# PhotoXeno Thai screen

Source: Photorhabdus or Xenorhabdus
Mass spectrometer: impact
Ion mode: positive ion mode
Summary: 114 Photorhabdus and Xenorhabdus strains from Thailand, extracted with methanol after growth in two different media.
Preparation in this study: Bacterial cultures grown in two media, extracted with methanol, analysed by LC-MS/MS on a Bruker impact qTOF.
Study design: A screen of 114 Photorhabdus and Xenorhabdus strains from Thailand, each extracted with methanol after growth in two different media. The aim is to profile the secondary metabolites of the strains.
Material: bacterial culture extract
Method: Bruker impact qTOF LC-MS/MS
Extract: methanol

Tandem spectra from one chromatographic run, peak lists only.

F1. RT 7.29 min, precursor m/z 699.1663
mz	Height
102.0662	28
117.0899	11
124.0800	37
133.0854	100
144.0761	12
146.0931	27
155.0986	27
166.0904	13
168.1072	16
175.0959	6
177.1123	65
188.1039	9
190.1204	10
199.1254	22
210.1161	10
212.1340	6
221.1387	37
232.1290	7
243.1502	19
265.1654	17
287.1777	5
309.1908	8

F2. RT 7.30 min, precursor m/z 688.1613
mz	Height
102.0661	35
117.0897	11
124.0798	53
131.0700	7
133.0851	100
134.0892	7
144.0760	16
146.0933	27
155.0987	31
166.0897	15
168.1068	17
177.1118	69
188.1035	11
190.1211	9
199.1256	24
210.1165	8
219.1221	8
221.1383	35
243.1510	17
254.1442	10
265.1649	14
276.1560	7

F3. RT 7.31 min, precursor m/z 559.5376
mz	Height
102.0662	46
111.0720	5
117.0903	6
124.0798	53
133.0852	100
144.0766	10
146.0934	38
155.0985	32
166.0900	10
168.1071	20
177.1125	65
188.1029	10
190.1202	10
199.1252	24
210.1167	6
212.1332	5
221.1384	31
232.1293	6
243.1516	13
254.1420	6
265.1646	11
309.1917	5

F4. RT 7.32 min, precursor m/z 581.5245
mz	Height
102.0663	42
117.0901	7
124.0798	53
131.0698	6
133.0854	100
134.0887	6
144.0765	16
146.0931	34
155.0987	30
166.0902	15
168.1068	17
177.1122	59
188.1034	13
190.1200	8
199.1252	21
210.1164	9
221.1384	26
232.1295	7
243.1515	11
254.1422	6
265.1649	10
309.1904	5

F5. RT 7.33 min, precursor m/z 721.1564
mz	Height
102.0663	23
117.0904	10
124.0796	41
131.0698	9
133.0852	100
144.0759	11
146.0933	25
155.0986	26
166.0903	13
168.1067	17
175.0970	8
177.1121	63
188.1030	11
190.1205	8
199.1253	25
210.1158	8
221.1383	39
232.1308	12
243.1516	17
254.1416	8
265.1644	16
721.1578	8

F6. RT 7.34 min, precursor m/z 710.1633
mz	Height
102.0662	26
124.0800	31
131.0706	10
133.0853	100
144.0768	9
146.0932	32
155.0987	37
166.0908	13
168.1070	18
175.0973	8
177.1123	76
188.1019	12
199.1251	25
210.1157	13
212.1323	9
221.1379	35
232.1272	9
243.1520	25
254.1419	9
265.1649	22
287.1721	7
309.1922	8

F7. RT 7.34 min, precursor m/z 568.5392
mz	Height
102.0664	46
124.0796	51
133.0852	100
144.0767	16
146.0929	40
155.0985	39
166.0901	16
168.1065	21
177.1123	62
188.1038	11
190.1195	12
199.1256	18
215.0384	13
221.1385	30
233.0488	10
243.1525	13
265.1640	10
391.1216	29
392.1257	9
565.9803	19
566.3162	19
566.6480	9

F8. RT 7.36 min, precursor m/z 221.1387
mz	Height
97.0125	12
103.0188	17
103.0520	23
107.0469	15
110.0602	14
115.0563	14
117.0689	100
118.0597	16
123.0751	18
129.0691	34
131.0727	12
135.0442	19
135.0942	19
136.0761	12
137.9641	18
142.0809	11
165.0608	22
178.0310	11
178.1221	16
190.0777	22
191.0870	73
193.0988	13

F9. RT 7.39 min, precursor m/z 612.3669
mz	Height
102.0662	48
117.0899	9
124.0797	57
131.0693	7
133.0854	100
144.0760	12
146.0931	41
155.0986	34
166.0903	12
168.1069	19
177.1121	68
188.1035	13
190.1197	11
199.1250	25
210.1162	7
221.1382	32
232.1303	8
243.1514	15
265.1648	16
309.1911	7
610.0049	10
610.3412	10

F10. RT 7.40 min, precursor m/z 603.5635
mz	Height
102.0662	38
117.0898	10
124.0798	56
131.0704	6
133.0854	100
134.0881	5
144.0763	14
146.0932	34
155.0984	33
166.0900	15
168.1071	19
177.1120	71
188.1032	15
190.1200	13
199.1249	23
210.1165	13
221.1385	30
232.1304	10
243.1518	16
254.1430	7
265.1650	15
309.1914	9

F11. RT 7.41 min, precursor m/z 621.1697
mz	Height
102.0665	39
117.0900	9
124.0800	46
131.0699	6
133.0853	100
144.0764	15
146.0932	36
155.0985	32
166.0902	16
168.1070	17
175.0971	6
177.1123	68
188.1035	12
190.1204	10
199.1249	23
210.1167	11
221.1382	30
232.1294	7
243.1514	17
254.1418	6
265.1649	15
309.1912	6

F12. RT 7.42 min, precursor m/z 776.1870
mz	Height
102.0661	28
117.0901	16
124.0800	24
131.0691	10
133.0851	100
144.0761	12
146.0938	44
155.0983	30
166.0892	11
168.1074	13
175.0948	7
177.1121	73
188.1044	11
190.1200	10
199.1254	24
212.1332	8
221.1391	32
232.1298	12
243.1518	25
265.1654	21
287.1779	8
309.1877	9

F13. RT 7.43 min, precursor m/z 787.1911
mz	Height
102.0663	26
117.0900	19
124.0796	36
131.0676	6
133.0853	100
144.0752	9
146.0922	33
155.0987	26
161.1164	6
166.0903	11
168.1069	13
175.0972	6
177.1118	68
190.1197	15
199.1253	20
210.1172	10
221.1382	27
232.1305	9
243.1516	15
265.1658	19
309.1911	7
787.1962	8

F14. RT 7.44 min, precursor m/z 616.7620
mz	Height
102.0660	41
117.0903	10
124.0798	56
131.0701	7
133.0853	100
144.0765	18
146.0934	30
155.0985	30
166.0893	23
168.1070	20
177.1121	64
188.1031	20
190.1204	9
199.1250	23
210.1165	10
221.1384	31
232.1295	9
243.1500	9
254.1429	8
265.1652	12
321.0732	87
322.0768	14

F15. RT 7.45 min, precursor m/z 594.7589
mz	Height
102.0666	50
117.0903	9
124.0800	68
131.0695	6
133.0850	100
144.0772	10
146.0935	35
155.0988	40
166.0898	19
168.1067	20
177.1122	89
178.1156	7
188.1033	13
190.1202	12
199.1254	23
210.1163	6
219.1223	6
221.1381	40
232.1311	8
243.1517	21
265.1645	16
309.1914	7

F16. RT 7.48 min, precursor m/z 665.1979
mz	Height
102.0664	45
117.0902	11
124.0802	54
131.0697	7
133.0853	100
144.0765	17
146.0933	38
155.0986	33
166.0901	20
168.1067	21
175.0972	6
177.1122	71
188.1030	16
190.1199	11
199.1255	29
210.1159	13
221.1382	39
232.1297	10
243.1513	16
254.1448	7
265.1662	16
309.1901	9

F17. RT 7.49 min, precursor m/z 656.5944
mz	Height
102.0663	35
117.0906	10
124.0798	48
133.0852	100
144.0767	28
146.0929	28
155.0990	29
166.0907	21
168.1075	14
177.1123	65
188.1033	18
190.1187	9
199.1250	28
210.1169	17
221.1384	32
232.1303	11
243.1514	15
265.1651	14
309.1896	9
654.0319	14
654.3648	15
654.7015	9

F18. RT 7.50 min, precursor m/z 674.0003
mz	Height
102.0664	35
117.0902	10
124.0802	45
131.0702	7
133.0852	100
134.0890	7
144.0762	15
146.0933	38
155.0987	25
166.0907	16
168.1067	18
177.1124	68
188.1026	11
190.1194	12
199.1250	22
210.1161	9
221.1383	33
232.1299	11
243.1507	17
254.1422	7
265.1655	14
309.1907	7

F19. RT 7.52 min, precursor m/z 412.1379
mz	Height
99.0598	16
105.0686	18
123.0543	17
124.0111	17
133.0857	18
135.0424	16
139.0489	20
144.0781	26
149.0601	18
166.9988	23
204.0719	21
209.0380	17
225.0910	23
252.1159	18
260.0587	19
272.1269	31
276.9012	20
279.1339	18
306.9991	20
383.9930	19
395.2208	18
412.1375	100

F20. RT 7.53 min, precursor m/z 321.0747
mz	Height
100.0195	24
117.0705	46
129.0717	52
137.9197	23
142.0875	31
149.0086	26
150.9534	33
151.9907	100
152.9452	97
162.9754	47
170.9569	25
188.0445	25
188.0872	24
190.0927	30
217.0430	30
234.0031	43
239.1077	23
240.9869	30
245.0880	24
247.1159	23
304.0453	24
317.1154	28

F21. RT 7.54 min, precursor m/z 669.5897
mz	Height
102.0664	42
117.0906	11
124.0799	47
131.0699	9
133.0854	100
144.0764	18
146.0932	32
155.0989	28
166.0903	17
168.1069	15
175.0971	7
177.1123	63
188.1040	10
190.1201	10
199.1255	23
210.1157	8
221.1386	35
232.1286	11
243.1525	9
254.1416	9
265.1648	13
355.2705	9

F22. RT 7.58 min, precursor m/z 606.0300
mz	Height
102.0665	40
117.0903	10
124.0799	54
131.0696	7
133.0853	100
144.0765	12
146.0932	44
155.0988	29
166.0903	13
168.1071	17
177.1120	61
188.1027	10
190.1201	12
199.1255	20
210.1168	9
212.1329	6
221.1383	28
232.1297	7
243.1510	16
254.1430	5
265.1650	15
309.1917	6

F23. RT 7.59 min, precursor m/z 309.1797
mz	Height
102.9752	9
114.0907	7
117.0702	24
133.0292	8
133.0859	8
136.9728	83
137.0458	14
138.0182	16
139.9908	8
154.9856	14
155.0429	100
157.0446	7
159.0088	12
163.0421	7
184.2028	8
194.1537	8
228.1312	7
232.9518	8
243.0497	8
292.1508	16
295.0027	8
309.1783	21

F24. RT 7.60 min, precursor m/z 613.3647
mz	Height
102.0664	45
117.0898	12
124.0797	55
131.0695	8
133.0853	100
134.0891	8
144.0766	13
146.0932	42
155.0989	34
166.0896	16
168.1068	23
177.1124	57
188.1033	12
190.1206	14
199.1254	19
210.1161	8
221.1387	27
232.1306	7
243.1518	14
265.1643	11
299.1651	34
300.1688	7

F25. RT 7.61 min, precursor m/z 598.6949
mz	Height
102.0663	51
124.0796	55
131.0700	7
133.0852	100
144.0765	12
146.0936	44
155.0986	37
166.0899	16
168.1071	24
177.1126	64
178.1151	7
188.1029	14
190.1192	9
199.1253	20
210.1162	7
221.1389	30
232.1300	8
243.1512	12
265.1649	12
309.1911	7
321.0355	16
321.1487	7

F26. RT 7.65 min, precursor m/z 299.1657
mz	Height
105.0684	9
131.0478	18
134.9551	9
141.0701	8
183.0804	13
184.0520	13
212.0477	16
212.0847	17
221.0991	14
235.1689	6
239.1077	100
240.0398	7
240.1087	21
241.1048	6
244.0543	9
254.1351	6
254.1477	7
255.1358	6
259.0802	9
259.1106	8
286.0456	6
299.1657	72

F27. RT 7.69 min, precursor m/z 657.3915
mz	Height
102.0664	48
117.0903	17
124.0800	54
133.0853	100
144.0764	21
146.0929	44
155.0986	26
166.0904	26
168.1072	25
177.1123	69
188.1031	19
190.1204	12
199.1255	24
210.1164	10
221.1389	32
232.1297	9
243.1515	10
254.1443	8
265.1638	17
337.0688	15
338.0721	20
339.0741	12

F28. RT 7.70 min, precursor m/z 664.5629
mz	Height
102.0661	10
124.0804	11
133.0853	28
144.0769	4
146.0935	9
155.0989	5
166.0898	3
168.1065	6
177.1121	14
188.1028	4
199.1254	5
221.1389	7
232.1301	3
265.1655	4
337.0689	13
351.0841	100
352.0872	19
353.0612	3
353.0889	3
369.0953	4

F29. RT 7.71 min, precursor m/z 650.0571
mz	Height
102.0666	5
124.0798	7
133.0853	15
146.0937	5
166.0899	3
177.1124	8
221.1388	4
337.0683	100
338.0719	18
355.0791	3

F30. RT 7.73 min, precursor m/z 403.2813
mz	Height
95.0842	13
104.0331	67
105.0688	7
107.0843	5
113.0950	27
121.1004	6
131.0850	4
133.1005	24
161.0963	5
241.2163	6
266.2480	22
267.2513	5
278.2480	68
279.2510	14
280.2634	18
296.2585	100
297.2620	19
314.2690	9
324.2537	12
342.2640	74
343.2672	14
403.2803	5

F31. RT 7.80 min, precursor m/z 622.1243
mz	Height
102.0665	100
111.0711	4
113.0585	5
117.0907	7
124.0798	76
131.0698	9
133.0852	99
134.0890	6
144.0766	22
146.0933	30
155.0980	15
159.1014	5
166.0894	11
168.1068	10
175.0943	4
177.1122	47
178.1162	4
188.1020	10
190.1204	7
210.1169	8
221.1373	9
232.1288	8

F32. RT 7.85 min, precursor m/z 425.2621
mz	Height
98.0227	26
102.0674	20
115.1207	19
151.0283	24
159.0450	48
197.0940	23
215.1056	28
216.1061	26
232.1339	20
233.0482	33
250.1477	54
268.1306	20
277.2143	100
302.2463	86
303.2486	36
317.2083	26
320.2567	65
341.0674	22
363.2597	35
407.1894	25
408.2953	20
425.2560	31

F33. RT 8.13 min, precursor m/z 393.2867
mz	Height
95.0841	15
107.0837	6
109.1005	6
112.0850	8
114.1018	5
116.0699	12
120.0803	5
130.0975	11
135.1156	6
136.9739	4
137.1315	33
138.0540	20
138.1360	4
139.0570	5
145.1005	4
149.0224	8
157.1062	4
158.0937	23
175.1190	100
176.1218	7
219.1747	8
393.2856	80

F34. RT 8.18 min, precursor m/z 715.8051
mz	Height
102.0663	56
111.0706	6
113.0578	4
117.0904	19
124.0798	53
131.0689	8
133.0852	100
134.0894	9
144.0764	10
146.0926	35
155.0990	17
166.0913	5
168.1055	11
175.0970	7
177.1120	49
188.1034	6
190.1205	8
199.1258	7
221.1383	5
232.1321	4
713.2023	4
715.8090	8

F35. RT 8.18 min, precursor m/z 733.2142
mz	Height
99.0790	5
102.0661	43
113.0594	7
117.0904	13
124.0801	45
131.0697	5
133.0853	100
134.0901	5
144.0764	10
146.0942	31
155.0984	14
166.0909	11
168.1065	11
175.0962	4
177.1120	38
188.1028	5
190.1197	7
199.1243	5
221.1391	13
232.1292	5
315.1602	5
733.2209	4

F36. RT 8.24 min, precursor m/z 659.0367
mz	Height
102.0665	42
117.0903	17
124.0798	46
131.0695	8
133.0853	100
134.0879	6
144.0766	13
146.0931	45
155.0985	26
166.0902	10
168.1069	25
175.0958	7
177.1124	63
188.1034	10
190.1201	11
199.1255	18
210.1163	7
212.1331	6
221.1391	32
232.1292	8
243.1518	12
265.1642	14

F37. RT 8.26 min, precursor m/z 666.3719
mz	Height
99.0791	6
102.0667	43
117.0901	20
124.0801	55
131.0695	9
133.0852	100
144.0765	16
146.0934	46
155.0983	23
166.0903	15
168.1069	28
177.1121	76
188.1030	17
190.1193	19
199.1251	16
210.1170	10
212.1324	11
221.1380	34
232.1298	7
243.1516	15
254.1422	7
265.1643	21

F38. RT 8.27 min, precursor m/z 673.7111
mz	Height
102.0662	61
111.0711	7
113.0589	5
115.0734	6
117.0903	14
124.0799	62
131.0702	8
133.0853	100
134.0889	7
144.0765	20
146.0929	28
155.0986	18
166.0901	20
168.1069	9
177.1117	38
188.1035	10
190.1207	6
199.1249	6
210.1170	9
221.1397	6
232.1294	7
254.1436	4

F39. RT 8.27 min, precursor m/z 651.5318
mz	Height
99.0791	10
102.0664	41
117.0900	18
124.0798	55
131.0702	7
133.0853	100
144.0759	21
146.0931	43
155.0984	25
166.0903	23
168.1071	19
177.1123	57
188.1038	14
190.1199	14
199.1254	17
210.1170	14
221.1388	27
232.1293	11
243.1509	11
265.1642	15
309.1906	8
647.9666	8

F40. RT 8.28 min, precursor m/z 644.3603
mz	Height
99.0796	9
102.0663	57
111.0721	4
113.0584	6
117.0898	13
124.0797	55
131.0698	9
133.0851	100
134.0879	7
144.0766	23
146.0931	29
155.0983	17
166.0900	20
168.1071	9
175.0957	5
177.1123	36
178.1125	5
188.1032	17
190.1193	6
210.1170	8
221.1390	10
232.1298	6

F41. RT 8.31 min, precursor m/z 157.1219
mz	Height
95.0471	8
101.0379	8
102.0464	8
115.0538	99
116.0585	23
116.9794	6
117.0577	5
126.0470	15
127.0535	52
128.0612	94
129.0665	38
132.0427	5
135.9661	6
139.0541	5
143.0730	11
144.0802	14
145.0643	16
152.0621	40
153.0679	100
154.0772	34
155.0581	46
155.0847	65

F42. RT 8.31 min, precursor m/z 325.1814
mz	Height
103.0539	7
107.0494	5
117.0691	42
118.0730	6
120.0800	100
128.1147	4
131.0477	5
131.0872	3
131.9698	3
152.9473	8
154.0755	4
159.0810	5
166.0860	21
167.0887	9
325.1809	31

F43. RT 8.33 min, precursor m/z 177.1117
mz	Height
95.9728	20
101.0020	42
114.9742	17
115.0533	100
116.0587	13
117.0683	46
120.0440	14
120.0818	12
127.0523	15
128.0629	79
129.0666	21
133.0750	11
134.9754	12
141.0155	12
152.0605	22
153.0656	15
154.0767	14
155.0580	30
155.0866	27
156.0915	14
165.0704	13
168.9227	11

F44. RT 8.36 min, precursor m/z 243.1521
mz	Height
103.0535	30
105.0688	100
106.0724	16
107.0483	45
120.0803	71
121.0276	16
135.0443	28
152.0608	30
153.0680	17
154.0740	35
155.0833	19
163.0756	24
165.0707	35
166.0770	25
183.0811	20
194.0736	17
195.0786	23
197.0618	26
211.0767	34
212.0832	88
213.0885	38
240.1010	29

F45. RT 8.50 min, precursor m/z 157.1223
mz	Height
95.0104	9
100.9417	27
103.0531	10
106.9940	10
110.1032	9
113.9626	12
115.0537	55
116.9744	11
117.0711	17
126.0449	15
127.0554	24
128.0609	100
129.0710	18
130.0632	9
143.0725	28
144.0784	26
145.0738	10
152.0629	18
153.0692	55
154.0717	30
155.0610	11
155.0867	25

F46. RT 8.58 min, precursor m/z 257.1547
mz	Height
101.9483	5
105.0676	5
111.0434	22
115.0541	23
116.0575	6
117.0685	49
125.0584	6
128.0612	13
129.0686	20
134.9550	7
139.0530	5
153.0683	6
155.0597	5
155.0858	6
157.0645	24
171.0810	6
198.0895	6
226.0867	42
227.0877	8
254.0811	100
255.0836	36
257.1530	16

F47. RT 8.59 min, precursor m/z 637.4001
mz	Height
99.0793	10
102.0663	60
111.0717	4
113.0589	6
115.0747	6
117.0896	13
124.0799	58
131.0694	6
133.0854	100
134.0887	5
144.0764	21
146.0931	30
155.0983	16
157.1220	7
166.0901	17
168.1069	8
177.1123	39
188.1034	10
199.1247	5
210.1164	4
221.1381	8
232.1292	4

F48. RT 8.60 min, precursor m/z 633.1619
mz	Height
99.0796	7
102.0664	54
111.0715	4
115.0745	6
117.0900	11
124.0799	56
131.0693	7
133.0852	100
134.0891	5
144.0764	19
146.0931	24
155.0982	14
157.1225	3
166.0902	13
168.1074	9
177.1123	34
188.1034	10
190.1191	4
199.1253	4
210.1162	6
221.1387	8
232.1293	4

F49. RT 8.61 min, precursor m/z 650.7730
mz	Height
99.0794	11
102.0663	63
111.0717	4
113.0587	5
115.0745	6
117.0900	13
124.0799	53
131.0694	8
133.0854	100
134.0879	7
144.0767	21
146.0932	31
155.0988	13
157.1231	4
166.0903	19
168.1073	11
177.1125	36
188.1039	11
190.1201	4
210.1164	7
221.1383	8
232.1306	4

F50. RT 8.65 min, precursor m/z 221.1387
mz	Height
97.9368	14
101.9197	16
110.0220	13
114.0517	14
117.0688	23
118.9224	27
119.0475	14
119.9591	13
124.0835	15
129.0693	13
132.9382	16
134.9563	100
141.9349	14
152.0622	17
154.9431	15
164.9539	18
174.9843	14
181.0306	13
188.0422	16
189.0288	16
191.0859	28
205.0815	18

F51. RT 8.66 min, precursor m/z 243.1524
mz	Height
95.0841	10
98.0596	19
103.0524	11
105.0686	100
105.0928	9
106.0719	8
116.0561	8
117.0692	7
120.0798	50
122.0954	8
135.1154	8
153.8914	10
154.0737	11
163.0759	10
165.0713	8
166.9692	7
167.9243	8
168.9153	8
182.1562	8
212.0840	7
240.0996	26
241.1041	8

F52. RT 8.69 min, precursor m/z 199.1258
mz	Height
95.0581	12
98.0585	100
100.9802	13
115.0535	59
116.9765	18
117.0681	12
124.1112	45
126.0454	12
128.0606	20
129.0672	14
137.0691	12
141.0661	36
145.0788	17
146.0381	12
152.0632	16
153.0688	23
154.0736	83
155.0823	30
156.9988	21
162.0993	12
169.1310	24
197.1284	35

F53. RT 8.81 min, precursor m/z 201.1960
mz	Height
98.0586	14
105.0692	7
115.0532	29
117.0671	12
128.0601	43
129.0680	13
137.0727	8
145.1002	8
151.0528	11
152.0618	100
153.0695	82
154.0724	37
155.0580	15
155.0880	11
158.0899	7
169.0653	13
176.0601	7
177.0693	8
181.0653	53
182.0674	25
197.0614	19
199.0764	23

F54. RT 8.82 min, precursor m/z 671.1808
mz	Height
99.0786	17
102.0658	51
115.0733	13
117.0904	24
124.0799	51
133.0855	95
144.0763	19
146.0931	35
155.0995	17
157.1211	22
166.0902	15
168.1062	31
177.1124	100
188.1022	15
190.1205	19
199.1255	17
210.1174	16
221.1390	32
243.1507	20
255.1394	36
265.1625	21
279.8202	14

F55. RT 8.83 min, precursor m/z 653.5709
mz	Height
102.0670	17
117.0900	15
124.0797	16
133.0847	55
146.0937	20
155.0983	12
166.0890	11
177.1120	32
221.1384	16
255.1379	53
256.1404	18
292.1202	11
401.1783	24
401.6770	11
410.1825	100
410.6825	39
411.1872	16
528.2419	20
528.7462	13
651.2020	10
651.3702	15
651.5412	26

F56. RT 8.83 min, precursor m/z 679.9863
mz	Height
99.0781	24
102.0663	43
117.0899	24
124.0800	36
133.0853	100
144.0765	15
146.0939	31
155.0985	13
157.1227	19
161.1181	13
166.0910	14
168.1067	20
177.1132	68
188.1035	19
199.1248	17
210.1162	17
221.1386	22
232.1305	9
255.1371	35
265.1674	16
676.9905	10
677.3848	16

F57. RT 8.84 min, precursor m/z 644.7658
mz	Height
102.0661	47
117.0906	24
124.0796	20
133.0861	68
146.0927	37
168.1066	14
175.0947	16
177.1128	100
192.0985	14
199.1234	12
221.1375	12
232.1308	16
243.1500	12
254.1442	17
255.1372	56
270.1172	12
314.9228	14
563.1842	16
629.3486	13
641.8671	11
642.0306	12
642.3691	17

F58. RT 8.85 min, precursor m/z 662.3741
mz	Height
99.0791	17
102.0668	22
117.0905	20
124.0810	37
133.0846	100
144.0768	11
146.0931	25
155.0995	16
157.1235	20
168.1076	21
177.1117	49
210.1143	16
212.1336	19
221.1379	32
255.1368	21
256.1398	13
265.1622	14
346.1967	10
658.3817	14
658.5386	13
659.0433	22
659.3803	18

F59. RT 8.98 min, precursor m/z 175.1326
mz	Height
99.9882	14
101.0025	56
115.0543	47
115.9586	10
116.0067	19
116.9743	14
117.0692	100
121.0879	17
122.0526	9
126.9667	11
129.0635	10
131.0836	11
132.9379	10
133.0497	10
133.0634	9
137.0572	10
140.0687	10
145.0821	11
148.9317	10
152.0318	10
155.0632	32
155.0868	12

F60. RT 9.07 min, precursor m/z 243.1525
mz	Height
98.0582	20
98.9751	18
99.0021	17
103.0523	14
105.0686	100
106.0724	9
107.0845	38
108.0885	10
110.9733	13
115.0527	12
119.0852	28
120.0807	47
130.9905	12
132.0418	9
133.0616	10
135.0799	32
147.1175	8
154.0735	25
164.9904	8
169.0043	12
217.1322	9
240.1002	19

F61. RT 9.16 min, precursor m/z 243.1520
mz	Height
96.0872	6
98.0594	20
100.1101	5
103.0523	17
105.0689	100
106.0728	15
107.0842	17
116.0633	6
120.0792	34
121.0835	6
127.9925	7
130.0410	6
153.8935	10
154.0743	23
159.0692	6
163.0730	6
168.9138	8
171.9163	6
179.0667	9
181.9993	6
239.0945	10
240.1040	12

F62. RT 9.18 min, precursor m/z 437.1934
mz	Height
102.0538	2
122.0839	2
152.1436	4
182.1538	12
183.1566	2
228.1596	56
229.1635	6
303.1215	5
437.1932	100

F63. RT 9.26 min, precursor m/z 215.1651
mz	Height
98.0578	20
103.0520	22
107.0483	100
108.0567	15
115.0523	22
126.0748	16
128.0594	31
134.9561	22
135.0426	53
136.0452	17
138.1293	22
152.0625	31
156.1554	16
158.1918	59
164.0633	20
165.0706	100
166.0783	27
167.0850	20
177.0722	19
191.0869	16
194.0691	17
195.0791	21
